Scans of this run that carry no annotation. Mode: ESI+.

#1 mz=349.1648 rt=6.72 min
top, >70%:
349.1641
high, 30-70%:
243.1382; 271.1330; 285.1484; 303.1588; 331.1537
mid, 10-30%:
257.1532; 289.1434; 317.0973; 331.1910

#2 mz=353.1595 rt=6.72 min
top, >70%:
353.1582
mid, 10-30%:
187.1120; 215.1072; 229.1228; 247.1329; 257.1175; 275.1276; 289.1439; 321.1324; 335.1488

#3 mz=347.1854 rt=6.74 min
top, >70%:
329.1749; 347.1855
high, 30-70%:
173.1328; 201.1277; 229.1224; 269.1535; 283.1690; 287.1641; 301.1795; 311.1639

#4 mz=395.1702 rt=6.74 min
top, >70%:
395.1686
high, 30-70%:
271.1327; 299.1277; 317.1384; 377.1583
mid, 10-30%:
229.1226; 257.1171; 331.1543; 359.1491; 363.1448

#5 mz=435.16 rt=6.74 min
top, >70%:
435.1568
mid, 10-30%:
357.1708; 371.1870; 417.1971
low, <10%:
311.1638; 325.1437; 339.1601; 353.1752; 403.1299; 417.1494

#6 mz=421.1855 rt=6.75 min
top, >70%:
421.1868
mid, 10-30%:
241.1222; 283.1328; 297.1482; 315.1588; 325.1433; 329.1388; 343.1550; 357.1695; 403.1748

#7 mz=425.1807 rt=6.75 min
top, >70%:
245.1162; 283.1326; 329.1379; 347.1492
high, 30-70%:
241.1222; 269.1171; 273.1120; 287.1279; 301.1432; 407.1687

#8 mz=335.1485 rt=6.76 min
top, >70%:
335.1472
high, 30-70%:
317.1385; 317.1749
mid, 10-30%:
173.1328; 229.1225; 243.1387; 271.1333; 271.1691; 275.1281; 289.1433

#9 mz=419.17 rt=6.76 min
top, >70%:
419.1681
mid, 10-30%:
401.1521
low, <10%:
313.1426; 323.1283; 327.1602; 341.1379; 355.1934; 359.1493; 373.1618; 401.2054

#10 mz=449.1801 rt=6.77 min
top, >70%:
449.1804
mid, 10-30%:
417.1556
low, <10%:
173.0966; 185.0968; 297.1497; 311.1292; 343.1566; 371.1478; 431.2168; 447.3459

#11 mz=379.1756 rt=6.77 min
top, >70%:
379.1750
high, 30-70%:
301.1432; 315.1587; 319.1543; 361.1649
mid, 10-30%:
255.1383; 259.1327; 273.1485; 283.1327; 333.1696

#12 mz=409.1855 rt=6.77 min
top, >70%:
331.1540; 409.1884
high, 30-70%:
253.1232; 271.1327; 285.1483; 313.1431; 345.1704; 359.1495; 373.1655; 391.1769

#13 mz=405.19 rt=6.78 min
top, >70%:
405.1916
high, 30-70%:
387.1831
mid, 10-30%:
145.1019; 211.1131; 215.1071; 327.1595; 341.1760; 359.1887; 369.1700; 373.1240

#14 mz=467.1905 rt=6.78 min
top, >70%:
467.1955
mid, 10-30%:
95.0495; 109.0650; 311.1274; 325.1436; 357.1339; 371.1493; 389.1610; 435.1643; 447.3486

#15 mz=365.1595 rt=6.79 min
top, >70%:
365.1582
high, 30-70%:
347.1487
mid, 10-30%:
199.1121; 227.1071; 241.1230; 259.1328; 287.1279; 305.1378; 319.1540; 347.1861

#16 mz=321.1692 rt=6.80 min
top, >70%:
321.1697
high, 30-70%:
243.1385; 257.1534; 275.1642; 285.1485; 303.1587
mid, 10-30%:
187.1120; 215.1432; 261.1483; 275.1280

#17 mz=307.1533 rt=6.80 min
top, >70%:
307.1534
high, 30-70%:
173.0965; 289.1436; 289.1795
mid, 10-30%:
83.0493; 145.1015; 187.1118; 229.1218; 243.1382; 261.1487

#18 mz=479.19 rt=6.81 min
top, >70%:
479.1892
mid, 10-30%:
93.0700; 119.0859; 157.1013; 177.0913; 187.1124; 203.1071; 447.3416
low, <10%:
267.1383; 447.1667

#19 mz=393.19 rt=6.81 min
top, >70%:
375.1827; 393.1931
high, 30-70%:
227.1074; 241.1231; 255.1383; 297.1474; 315.1210; 315.1581; 329.1743; 361.1264

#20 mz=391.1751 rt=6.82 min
top, >70%:
149.0236; 391.1746
mid, 10-30%:
225.1281; 267.1382; 285.1487; 295.1323; 313.1431; 327.1589; 345.1709; 373.1646

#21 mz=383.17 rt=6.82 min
top, >70%:
227.1067; 245.1169; 287.1276; 305.1380; 333.1335; 383.1744
high, 30-70%:
217.1226; 259.1332; 351.1451; 365.1589

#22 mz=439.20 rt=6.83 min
top, >70%:
439.2031
high, 30-70%:
185.0961; 241.1234; 255.1018; 283.1331; 301.1433; 361.1668; 371.1477; 375.1830; 421.1918

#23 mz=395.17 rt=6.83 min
top, >70%:
395.1689
high, 30-70%:
317.1385; 331.1541; 377.1583
mid, 10-30%:
229.1223; 243.1386; 257.1173; 271.1330; 299.1273; 345.1338

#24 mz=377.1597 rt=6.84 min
top, >70%:
377.1583
high, 30-70%:
359.1491
mid, 10-30%:
211.1127; 243.1013; 257.1176; 299.1273; 303.1230; 313.1432; 331.1544; 359.1878

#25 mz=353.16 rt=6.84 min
top, >70%:
353.1580
mid, 10-30%:
229.1225; 275.1279
low, <10%:
152.0446; 187.1119; 215.1069; 247.1333; 293.1377; 307.1542; 335.1487

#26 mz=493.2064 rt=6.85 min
top, >70%:
493.2090
mid, 10-30%:
93.0699; 105.0700; 107.0857; 109.0647; 121.1013; 133.1012; 135.0806; 173.0965; 475.1984

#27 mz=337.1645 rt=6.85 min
top, >70%:
319.1536; 337.1642
high, 30-70%:
213.1277; 217.1219; 231.1383; 245.1539; 259.1326; 273.1487; 291.1589; 301.1430

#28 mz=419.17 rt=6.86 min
top, >70%:
419.1682
mid, 10-30%:
401.1532
low, <10%:
107.0856; 267.1382; 295.1321; 355.1941; 373.1639; 383.1850; 387.1424; 401.1979

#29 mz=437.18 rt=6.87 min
top, >70%:
437.1828
mid, 10-30%:
267.1383; 299.1275; 313.1433; 341.1386; 359.1491; 387.2639; 405.1548; 405.2739; 419.1619

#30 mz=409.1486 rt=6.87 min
top, >70%:
409.1465
mid, 10-30%:
215.1066; 243.1379; 257.1171; 285.1485; 299.1269; 313.1427; 359.1495; 377.1627; 391.1763

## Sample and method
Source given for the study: environmental samples
Instrument: Q Exactive
Preparation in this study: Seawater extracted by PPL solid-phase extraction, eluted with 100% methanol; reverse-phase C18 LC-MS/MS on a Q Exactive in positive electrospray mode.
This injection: method: C18 reverse phase, positive ESI, Q Exactive; material: seawater dissolved organic matter; extract: PPL solid-phase extraction, methanol elution; latitude and longitude as deposited: 34.85 N, 121.48 W
Title: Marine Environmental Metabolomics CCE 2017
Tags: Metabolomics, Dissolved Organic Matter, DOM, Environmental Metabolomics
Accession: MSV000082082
